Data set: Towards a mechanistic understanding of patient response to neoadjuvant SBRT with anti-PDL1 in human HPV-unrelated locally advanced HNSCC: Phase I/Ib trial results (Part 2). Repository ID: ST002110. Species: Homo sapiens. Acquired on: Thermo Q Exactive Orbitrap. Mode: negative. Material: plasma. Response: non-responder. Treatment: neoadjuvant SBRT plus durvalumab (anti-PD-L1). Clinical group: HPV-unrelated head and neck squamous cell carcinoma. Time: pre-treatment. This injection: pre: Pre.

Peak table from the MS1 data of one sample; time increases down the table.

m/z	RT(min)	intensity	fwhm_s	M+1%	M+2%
828.576	1.94	4.6e4	13	-	-
844.607	1.94	4.6e4	16	50	-
840.576	1.94	4.3e4	9	63	-
163.075	1.94	4.2e4	6	-	-
558.333	1.94	3.9e4	5	23	31
357.123	1.94	3.4e4	8	-	-
842.591	1.94	3.4e4	9	47	-
429.180	1.94	3.2e4	9	32	-
854.592	1.94	2.9e4	14	-	-
221.103	1.94	2.8e4	5	-	-
411.170	1.94	2.7e4	13	-	-
211.133	1.94	2.6e4	10	-	-
792.532	1.94	2.1e4	12	42	-
759.566	1.94	2.0e4	9	64	-
323.169	1.94	2.0e4	2	-	-
405.267	1.94	2.0e4	2	-	-
419.151	1.94	1.9e4	11	-	-
371.138	1.94	1.8e4	10	-	-
341.174	1.94	1.8e4	6	-	-
168.029	1.94	1.7e4	3	-	-
407.265	1.94	1.7e4	9	-	-
180.033	1.94	1.7e4	8	-	-
443.242	1.94	1.4e4	12	-	-
403.289	1.94	1.3e4	7	-	-
852.575	1.94	1.3e4	11	-	-
377.290	1.94	1.3e4	12	-	-
508.339	1.94	1.3e4	3	-	-
775.597	1.94	1.3e4	13	-	-
443.196	1.94	1.2e4	9	-	-
733.550	1.94	1.2e4	6	-	-
790.561	1.94	1.1e4	10	-	-
197.082	1.94	1.0e4	6	-	-
585.352	1.94	9.9e3	4	-	-
244.138	1.94	9.4e3	2	-	-
419.283	1.94	9.3e3	4	-	-
421.148	1.94	9.3e3	5	-	-
856.604	1.94	9.3e3	9	-	-
391.288	1.94	9.2e3	9	-	-
866.590	1.94	8.9e3	5	-	-
137.071	1.94	8.9e3	11	-	-
788.546	1.94	7.5e3	9	-	-
279.164	1.94	9.3e4	2	-	-
129.091	1.95	1.7e5	4	6	-
255.160	1.95	1.2e5	2	16	-
290.197	1.95	4.8e4	2	-	-
305.216	1.96	1.0e5	2	-	-
141.091	1.96	8.5e4	2	-	-
152.034	1.96	3.8e4	2	-	-
170.073	1.96	3.5e4	2	-	-
112.986	1.96	2.1e4	9	-	-
272.187	1.96	2.0e4	3	-	-
158.036	1.96	1.4e4	2	-	-
329.288	1.96	6.8e3	6	-	-
446.170	1.96	5.6e3	5	-	-
215.165	1.97	9.7e4	2	-	-
353.200	1.97	8.7e4	2	-	-
566.346	1.97	6.0e4	3	34	-
589.303	1.97	6.0e4	2	-	-
580.362	1.97	5.9e4	3	30	-
397.226	1.97	3.9e4	2	-	-
323.190	1.97	3.1e4	2	-	-
433.236	1.97	1.8e4	2	-	-
519.390	1.97	1.7e4	16	-	-
183.011	1.97	1.5e4	3	-	-
377.301	1.97	1.0e4	12	-	-
556.318	1.97	8.5e3	3	-	-
742.538	1.97	7.3e3	7	-	-
329.197	1.97	7.1e3	2	-	-
412.172	1.97	6.6e3	5	-	-
297.171	1.97	6.3e3	2	-	-
199.133	1.98	1.3e5	3	14	-
319.231	1.98	2.1e4	2	-	-
281.248	1.98	1.7e4	6	-	-
285.207	1.98	1.6e4	4	-	-
470.349	1.98	6.2e3	2	-	-
361.278	1.98	4.9e3	3	-	-
307.195	1.99	7.9e4	2	-	-
270.207	1.99	7.6e4	2	-	-
367.215	1.99	1.9e4	4	-	-
870.619	1.99	4.7e3	4	-	-
337.205	1.99	5.9e4	2	-	-
177.091	1.99	2.3e4	3	-	-
829.580	1.99	1.9e4	14	-	-
855.595	1.99	1.4e4	14	-	-
383.174	1.99	8.3e3	8	-	-
800.545	1.99	6.9e3	6	-	-
820.560	1.99	6.9e3	8	-	-
257.176	2.00	1.0e5	2	15	-
269.176	2.00	2.5e4	9	-	-
306.200	2.00	8.2e3	9	-	-
819.550	2.00	7.0e3	5	-	-
480.309	2.01	3.4e4	4	26	-
557.320	2.01	1.8e4	4	-	-
469.283	2.01	1.0e4	3	-	-
343.212	2.01	7.8e3	3	-	-
530.302	2.02	5.0e4	3	31	32
167.107	2.02	8.6e3	3	-	-
229.180	2.03	2.3e4	2	-	-
213.149	2.04	5.9e4	6	-	-
114.008	2.04	9.9e3	4	-	-
176.082	2.04	6.1e3	6	-	-
128.011	2.05	2.5e4	2	-	-
129.031	2.05	1.2e4	3	-	-
214.109	2.05	6.8e3	4	-	-
271.191	2.06	2.2e4	2	-	-
293.176	2.06	8.8e4	2	-	-
282.207	2.06	3.0e4	4	-	-
283.109	2.06	1.9e4	3	-	-
128.011	2.07	5.6e4	2	-	-
566.346	2.07	5.3e4	3	34	-
580.362	2.07	5.1e4	4	41	-
149.082	2.07	1.2e4	5	-	-
227.165	2.09	9.8e4	2	-	-
114.008	2.09	4.7e4	3	-	-
154.025	2.11	1.5e4	5	-	-
238.073	2.11	1.4e4	3	-	-
255.063	2.12	1.3e4	4	-	-
169.122	2.12	3.8e4	2	-	-
191.093	2.12	1.8e4	4	-	-
473.217	2.13	1.1e5	2	28	-
459.202	2.13	6.1e4	2	-	-
131.024	2.14	2.0e4	4	-	-
114.008	2.16	1.2e5	3	-	-
148.001	2.16	5.3e4	14	-	-
247.048	2.16	2.7e4	4	-	-
263.080	2.16	2.6e4	3	-	-
221.046	2.16	2.5e4	3	-	-
214.060	2.16	2.3e4	3	-	-
154.027	2.17	1.2e5	3	-	-
311.223	2.17	1.0e5	2	-	-
147.043	2.17	3.9e4	14	-	-
211.049	2.17	2.3e4	4	-	-
193.039	2.17	2.6e4	1	-	-
187.081	2.17	2.0e4	4	-	-
193.051	2.17	1.8e4	3	-	-
214.048	2.18	2.0e4	5	-	-
365.218	2.19	1.5e5	15	-	-
213.089	2.19	1.3e5	18	-	-
107.036	2.19	6.4e4	22	-	-
187.073	2.19	5.8e4	17	-	-
239.105	2.19	5.7e4	3	-	-
145.998	2.19	4.4e4	15	-	-
240.100	2.19	4.3e4	11	-	-
201.089	2.19	4.1e4	19	-	-
391.305	2.19	3.7e4	5	-	-
253.084	2.19	3.4e4	14	-	-
204.088	2.19	3.0e4	6	-	-
164.009	2.19	2.8e4	8	-	-
468.288	2.19	2.7e4	5	-	-
175.049	2.19	2.6e4	9	-	-
133.998	2.20	1.9e5	14	-	-
175.025	2.20	1.9e5	14	-	-
82.040	2.20	1.9e5	21	-	-
151.025	2.20	1.8e5	14	-	-
111.019	2.20	1.8e5	14	-	-
190.036	2.20	1.8e5	14	-	-
162.041	2.20	1.7e5	14	-	-
148.014	2.20	1.6e5	15	-	-
148.025	2.20	1.6e5	14	-	-
175.061	2.20	1.6e5	18	-	-
161.009	2.20	1.6e5	14	-	-
79.029	2.20	1.5e5	14	-	-
98.034	2.20	1.5e5	11	-	-
171.041	2.20	1.4e5	14	-	-
96.008	2.20	1.4e5	14	-	-
212.057	2.20	1.3e5	14	-	-
97.039	2.20	1.3e5	20	-	-
149.009	2.20	1.3e5	14	-	-
132.006	2.20	1.3e5	14	-	-
177.041	2.20	1.2e5	18	-	-
211.037	2.20	1.2e5	14	-	-
137.046	2.20	1.1e5	15	-	-
96.019	2.20	1.1e5	14	-	-
199.073	2.20	1.1e5	18	-	-
202.036	2.20	1.1e5	15	-	-
160.014	2.20	1.1e5	14	-	-
121.003	2.20	1.1e5	15	-	-
115.014	2.20	9.9e4	6	-	-
123.006	2.20	9.6e4	14	-	-
201.052	2.20	9.4e4	14	-	-
176.057	2.20	9.3e4	14	-	-
204.052	2.20	9.2e4	14	-	-
202.073	2.20	9.2e4	20	-	-
126.030	2.20	8.8e4	10	-	-
99.990	2.20	8.6e4	6	-	-
237.053	2.20	8.6e4	14	-	-
214.036	2.20	8.4e4	10	-	-
109.998	2.20	8.4e4	14	-	-
105.019	2.20	8.3e4	9	-	-
188.020	2.20	8.0e4	14	-	-
215.068	2.20	8.0e4	18	-	-
187.025	2.20	7.7e4	14	-	-
105.008	2.20	7.7e4	14	-	-
164.045	2.20	7.7e4	20	-	-
84.008	2.20	7.6e4	14	-	-
100.014	2.20	7.5e4	11	-	-
229.047	2.20	7.5e4	14	-	-
125.034	2.20	7.4e4	15	-	-
94.040	2.20	7.4e4	18	-	-
75.007	2.20	7.4e4	5	-	-
